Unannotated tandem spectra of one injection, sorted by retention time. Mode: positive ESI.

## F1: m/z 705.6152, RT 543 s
115.0592 : 42;
116.0441 : 11;
158.9422 : 12;
194.9844 : 100;
405.3435 : 28;
406.3309 : 11;
423.3522 : 13;
509.4498 : 19;
703.4580 : 18;
705.6117 : 24

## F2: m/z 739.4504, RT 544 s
158.9408 : 5;
198.9566 : 65;
199.9631 : 3;
216.9678 : 11;
226.9355 : 14;
423.1799 : 4;
437.1925 : 3;
475.2319 : 7;
497.2229 : 13;
739.4521 : 100

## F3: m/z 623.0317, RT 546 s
331.9426 : 12;
393.9641 : 19;
413.9711 : 11;
415.9657 : 14;
455.9823 : 15;
475.9875 : 18;
477.9836 : 35;
540.0035 : 92;
558.0172 : 27;
623.0316 : 100

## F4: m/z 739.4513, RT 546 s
158.9409 : 4;
198.9567 : 73;
216.9665 : 14;
226.9357 : 6;
287.1833 : 4;
423.1817 : 6;
475.2424 : 7;
497.2226 : 9;
737.4324 : 4;
739.4521 : 100

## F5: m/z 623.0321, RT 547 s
331.9467 : 11;
393.9636 : 17;
415.9644 : 12;
455.9849 : 12;
475.9907 : 15;
477.9856 : 29;
540.0037 : 96;
541.0043 : 10;
558.0157 : 30;
623.0313 : 100

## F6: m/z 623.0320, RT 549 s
393.9650 : 18;
413.9705 : 15;
415.9659 : 13;
455.9831 : 17;
475.9906 : 24;
477.9860 : 33;
540.0029 : 100;
541.0045 : 13;
558.0153 : 33;
623.0306 : 98

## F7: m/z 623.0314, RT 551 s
393.9643 : 20;
413.9687 : 10;
415.9674 : 10;
455.9826 : 18;
475.9897 : 18;
477.9855 : 34;
540.0040 : 95;
541.0078 : 11;
558.0164 : 30;
623.0327 : 100

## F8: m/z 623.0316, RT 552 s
331.9443 : 13;
393.9635 : 20;
413.9700 : 15;
415.9663 : 14;
455.9826 : 23;
475.9902 : 23;
477.9849 : 37;
540.0033 : 100;
558.0150 : 27;
623.0316 : 91

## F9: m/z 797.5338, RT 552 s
194.9844 : 100;
198.9562 : 4;
226.9347 : 4;
286.9791 : 4;
603.5340 : 9;
604.5389 : 6;
625.5167 : 7;
739.4503 : 11;
797.5291 : 19

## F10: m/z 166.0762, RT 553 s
82.0335 : 5;
83.0294 : 6;
107.0322 : 16;
120.0567 : 5;
124.0609 : 100;
148.0670 : 9

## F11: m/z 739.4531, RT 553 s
176.9743 : 3;
198.9564 : 73;
216.9677 : 9;
226.9345 : 4;
287.1847 : 5;
423.1842 : 3;
475.2385 : 9;
497.2214 : 7;
739.4529 : 100

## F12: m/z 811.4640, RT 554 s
198.9550 : 7;
226.9367 : 8;
569.2357 : 24;
570.2365 : 4;
571.2448 : 3;
725.4337 : 3;
739.4486 : 9;
740.4563 : 20;
741.4580 : 6;
811.4644 : 100

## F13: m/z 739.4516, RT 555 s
158.9427 : 4;
198.9559 : 81;
200.9325 : 4;
216.9684 : 9;
226.9353 : 7;
287.1842 : 5;
423.1859 : 3;
475.2407 : 8;
497.2200 : 8;
739.4516 : 100

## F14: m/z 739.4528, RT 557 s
198.9560 : 79;
199.9613 : 4;
216.9064 : 3;
216.9688 : 10;
226.9337 : 5;
287.1823 : 4;
423.1822 : 4;
475.2416 : 12;
497.2227 : 10;
739.4510 : 100

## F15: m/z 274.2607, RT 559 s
70.0325 : 4;
88.0453 : 11;
102.0626 : 5;
106.0572 : 9;
212.2213 : 5;
230.2336 : 5;
254.2353 : 8;
256.2509 : 19;
272.2454 : 5;
274.2613 : 100

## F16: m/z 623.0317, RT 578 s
331.9439 : 12;
393.9639 : 21;
413.9712 : 15;
415.9670 : 13;
455.9826 : 17;
475.9893 : 21;
477.9847 : 37;
540.0036 : 100;
558.0151 : 31;
623.0320 : 94

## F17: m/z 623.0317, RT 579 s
331.9439 : 14;
393.9636 : 23;
413.9712 : 13;
415.9666 : 14;
455.9836 : 17;
475.9893 : 22;
477.9849 : 37;
540.0040 : 100;
558.0146 : 33;
623.0316 : 94

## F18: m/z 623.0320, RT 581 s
331.9431 : 12;
393.9635 : 22;
413.9715 : 15;
415.9659 : 14;
455.9826 : 21;
475.9881 : 23;
477.9847 : 36;
540.0037 : 100;
558.0148 : 33;
623.0313 : 96

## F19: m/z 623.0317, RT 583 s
331.9444 : 11;
393.9630 : 23;
413.9705 : 14;
415.9659 : 13;
455.9826 : 20;
475.9896 : 24;
477.9851 : 40;
540.0032 : 100;
558.0142 : 31;
623.0313 : 93

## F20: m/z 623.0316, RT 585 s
393.9634 : 21;
413.9711 : 12;
415.9658 : 13;
455.9833 : 18;
475.9892 : 21;
477.9850 : 41;
540.0031 : 100;
541.0078 : 10;
558.0146 : 32;
623.0319 : 90

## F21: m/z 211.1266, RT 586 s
70.0320 : 56;
86.0656 : 20;
98.0298 : 62;
114.0641 : 30;
122.9972 : 38;
134.9991 : 37;
138.1036 : 56;
154.0505 : 85;
183.1295 : 55;
211.1258 : 100

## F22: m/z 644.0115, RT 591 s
70.0323 : 6;
86.0648 : 5;
115.0595 : 7;
120.0549 : 6;
127.0621 : 11;
155.0591 : 7;
171.0564 : 8;
187.0506 : 6;
622.0281 : 14;
644.0106 : 100

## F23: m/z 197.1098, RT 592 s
70.0320 : 48;
72.0475 : 16;
98.0301 : 44;
100.0468 : 17;
124.0861 : 50;
141.1157 : 17;
153.0437 : 14;
154.0506 : 100;
169.1126 : 31;
197.1087 : 42

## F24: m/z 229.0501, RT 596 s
104.9844 : 31;
106.9803 : 41;
116.9865 : 32;
122.9974 : 70;
124.9937 : 91;
134.9983 : 100;
136.9950 : 58;
155.0072 : 35;
161.0179 : 38;
209.0420 : 41

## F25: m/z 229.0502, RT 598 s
106.9808 : 27;
116.9855 : 45;
122.9975 : 68;
124.9936 : 77;
134.9979 : 100;
136.9951 : 40;
155.0078 : 38;
161.0162 : 35;
173.0169 : 22;
209.0419 : 56

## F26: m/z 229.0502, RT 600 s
106.9798 : 19;
116.9853 : 43;
122.9969 : 78;
124.9931 : 72;
134.9987 : 100;
136.9945 : 73;
155.0066 : 46;
161.0159 : 42;
173.0182 : 41;
209.0418 : 36

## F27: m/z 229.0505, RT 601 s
104.9840 : 23;
106.9803 : 38;
116.9854 : 35;
122.9975 : 61;
124.9931 : 100;
134.9985 : 94;
136.9951 : 43;
155.0070 : 23;
173.0179 : 27;
209.0421 : 38

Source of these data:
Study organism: Skin microbe isolates
Mass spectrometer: impact HD
Preparation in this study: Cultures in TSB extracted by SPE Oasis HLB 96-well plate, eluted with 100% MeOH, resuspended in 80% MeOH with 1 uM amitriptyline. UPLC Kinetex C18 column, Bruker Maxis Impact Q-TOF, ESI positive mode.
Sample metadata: extract: SPE HLB, 100% MeOH elution; medium: TSB; setting: human skin isolate; material: culture extract of skin isolate
Study: Human Skin Microbiome Isolates
